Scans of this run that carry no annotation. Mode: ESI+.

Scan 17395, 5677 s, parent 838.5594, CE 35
291.0350[6]
295.6793[7]
369.8918[7]
490.4255[6]
653.5645[100]
736.4961[5]
740.6216[3]
806.1628[3]

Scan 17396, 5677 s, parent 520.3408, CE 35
183.9983[21]
386.4344[2]
502.4224[100]
503.4434[62]

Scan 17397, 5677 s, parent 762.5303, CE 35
299.7889[4]
384.2983[4]
479.8024[6]
577.5164[100]
587.2350[7]
600.8201[6]
677.6760[3]
728.3217[4]

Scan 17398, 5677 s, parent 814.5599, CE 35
261.0827[2]
526.4196[3]
601.2480[3]
629.6301[100]
659.7809[4]
765.3987[2]
796.4182[3]

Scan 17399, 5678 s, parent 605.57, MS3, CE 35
179.3419[18]
208.5036[40]
248.2731[18]
263.3536[83]
267.4757[9]
268.3635[100]
277.3127[39]
301.4654[23]
319.2179[45]
338.7283[31]
415.0361[23]
530.4730[22]
531.5042[65]

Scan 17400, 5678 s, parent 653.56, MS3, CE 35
201.1559[42]
209.1055[31]
218.9552[23]
222.2378[19]
245.1131[26]
249.1954[13]
250.5622[65]
266.5483[19]
281.2720[40]
283.2164[41]
297.1845[48]
311.6143[14]
317.6296[15]
325.4873[19]
339.4813[10]
341.2337[33]
369.4308[100]
415.5686[43]
495.3914[42]

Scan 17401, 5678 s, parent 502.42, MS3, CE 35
152.9644[2]
162.8597[3]
193.2480[2]
249.1531[2]
264.3210[30]
280.4210[14]
290.0932[3]
443.3892[100]
444.3440[70]

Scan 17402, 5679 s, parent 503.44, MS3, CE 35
200.2854[3]
222.3985[4]
262.4730[12]
265.4005[5]
281.6954[12]
308.4272[5]
443.5833[31]
444.3100[100]
485.4502[3]

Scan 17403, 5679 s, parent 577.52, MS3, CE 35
176.9685[39]
237.3918[36]
265.2210[54]
285.2707[100]
341.5742[26]
359.7764[28]
472.2465[55]
521.1844[26]

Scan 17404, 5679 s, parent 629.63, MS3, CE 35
183.1570[23]
199.2457[23]
201.0768[100]
202.9988[33]
211.2696[26]
221.1581[7]
221.8731[43]
233.0693[44]
257.4171[16]
281.2761[64]
309.1857[22]
345.3071[50]
367.4971[24]
429.3406[75]

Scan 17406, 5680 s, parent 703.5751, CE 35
385.2839[7]
447.4822[3]
503.5547[4]
521.5028[3]
547.1743[3]
563.6324[10]
627.3020[4]
661.3524[5]
685.4600[100]
686.5394[51]
687.3239[8]

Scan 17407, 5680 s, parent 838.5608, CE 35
653.4985[100]
740.5084[3]

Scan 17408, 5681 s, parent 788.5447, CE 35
340.2538[3]
603.6390[21]
604.8578[51]
605.6684[100]
692.6912[3]

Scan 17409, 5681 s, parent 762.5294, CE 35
462.7903[2]
496.5501[3]
577.5001[100]
744.2244[5]
745.0490[2]

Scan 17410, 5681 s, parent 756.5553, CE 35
565.1668[47]
623.8492[32]
643.3599[36]
687.6644[100]
739.6764[20]

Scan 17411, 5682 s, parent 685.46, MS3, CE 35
299.2248[56]
626.6087[100]

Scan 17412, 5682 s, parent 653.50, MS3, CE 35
311.4978[100]

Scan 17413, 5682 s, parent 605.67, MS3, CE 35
365.6383[100]

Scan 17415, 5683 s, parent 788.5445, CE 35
603.5209[100]

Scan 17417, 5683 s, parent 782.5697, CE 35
245.1195[14]
262.1917[97]
326.6539[100]
390.7951[37]
444.2511[31]
446.6906[18]
458.5579[19]
459.2318[46]
476.2822[16]
526.4127[73]
606.7217[23]
683.7084[26]
763.2414[10]
764.7946[43]

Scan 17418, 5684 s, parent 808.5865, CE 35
321.8280[66]
524.0646[100]
664.4459[91]

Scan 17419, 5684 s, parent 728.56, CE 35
337.3447[6]
366.2917[10]
390.3821[23]
392.2974[100]
488.5561[3]
587.6718[3]
603.5914[52]
611.3279[3]
627.3912[4]
642.1191[3]
668.7400[26]
669.6275[3]
710.7352[16]

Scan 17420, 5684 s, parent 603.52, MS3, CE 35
177.2379[2]
187.3148[10]
193.3215[3]
213.3212[2]
217.0632[3]
221.3317[3]
232.9738[11]
245.2755[7]
247.2385[24]
249.2651[8]
263.2900[43]
265.2118[100]
266.9913[9]
279.1726[10]
283.4673[10]
285.3021[9]
301.3659[4]
317.5837[3]
319.3581[35]
321.3490[37]
323.4050[9]
341.5998[16]
387.4308[2]
427.6400[4]
511.4586[9]
529.6620[31]

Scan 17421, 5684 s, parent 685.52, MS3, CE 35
276.4713[4]
437.9140[22]
502.4459[96]
626.4144[100]

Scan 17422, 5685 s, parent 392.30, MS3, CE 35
160.5514[18]
294.3349[100]

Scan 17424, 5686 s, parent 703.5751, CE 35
389.1696[3]
685.5505[100]

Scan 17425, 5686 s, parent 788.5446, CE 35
603.4985[100]

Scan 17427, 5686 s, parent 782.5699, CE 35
244.0431[10]
262.1730[100]
263.1181[12]
335.3596[26]
411.2612[5]
446.1287[11]
496.5546[26]
500.2906[6]
502.6584[15]
522.4961[15]
526.5540[7]
542.0132[6]
560.9760[14]
664.7976[10]
679.3641[11]
710.5805[31]
764.4374[88]

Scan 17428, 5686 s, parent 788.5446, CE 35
603.5165[100]
604.5477[85]
771.0700[2]

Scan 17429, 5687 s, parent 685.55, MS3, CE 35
264.9838[5]
445.3898[18]
502.4971[41]
626.2733[100]
626.8910[15]
655.6491[5]

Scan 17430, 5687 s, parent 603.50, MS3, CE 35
201.3046[11]
242.9567[36]
245.3586[11]
247.3396[81]
263.3630[56]
265.2941[100]
267.1074[9]
319.2195[56]
321.6384[57]
341.3655[13]

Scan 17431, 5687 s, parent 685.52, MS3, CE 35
502.7430[61]
626.3453[100]
667.6582[11]

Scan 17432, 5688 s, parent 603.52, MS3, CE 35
185.0660[28]
249.2129[48]
263.1569[65]
265.4946[47]
283.1775[30]
301.2011[54]
319.3804[50]
327.1907[100]

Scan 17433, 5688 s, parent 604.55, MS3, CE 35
175.2664[12]
188.8832[82]
244.0834[29]
245.5493[55]
248.2200[50]
249.5926[25]
250.3785[11]
262.5345[11]
263.3486[79]
265.2535[100]
266.3235[49]
268.0844[11]
319.2908[48]
341.0093[17]
342.3398[13]
511.7790[60]
529.7678[17]
530.8804[7]

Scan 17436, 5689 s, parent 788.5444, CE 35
603.5112[100]

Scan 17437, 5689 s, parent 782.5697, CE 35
262.0945[96]
264.1268[15]
423.7590[13]
478.4691[100]
487.3378[24]
496.4840[33]
500.8130[16]
502.5452[35]
599.8225[24]
601.1252[34]
634.3703[15]
665.4625[22]
731.0449[20]
746.6442[28]
764.3575[49]

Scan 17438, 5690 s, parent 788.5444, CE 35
603.5693[100]
604.6077[88]
690.5369[3]

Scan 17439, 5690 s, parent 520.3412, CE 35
184.0422[16]
275.0159[4]
385.3353[15]
502.4255[100]
503.1307[3]

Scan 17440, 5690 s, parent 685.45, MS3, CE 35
502.5882[27]
528.5868[30]
626.4135[100]

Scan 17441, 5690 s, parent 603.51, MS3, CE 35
178.9653[35]
185.2534[6]
203.2924[33]
205.0365[10]
217.1596[6]
243.2336[10]
245.1275[39]
247.3074[18]
263.2867[70]
265.2041[61]
267.0252[13]
301.3591[17]
307.0272[18]
319.2211[100]
339.5616[8]
341.1282[6]
363.7253[11]
401.6011[11]
511.6019[10]
529.5840[32]
547.7321[9]

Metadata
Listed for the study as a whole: food metagenome, blank sample
Mass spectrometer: LTQ-FT (Thermo Fisher Scientific)
Run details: food: Bread; organism: food metagenome
Dataset: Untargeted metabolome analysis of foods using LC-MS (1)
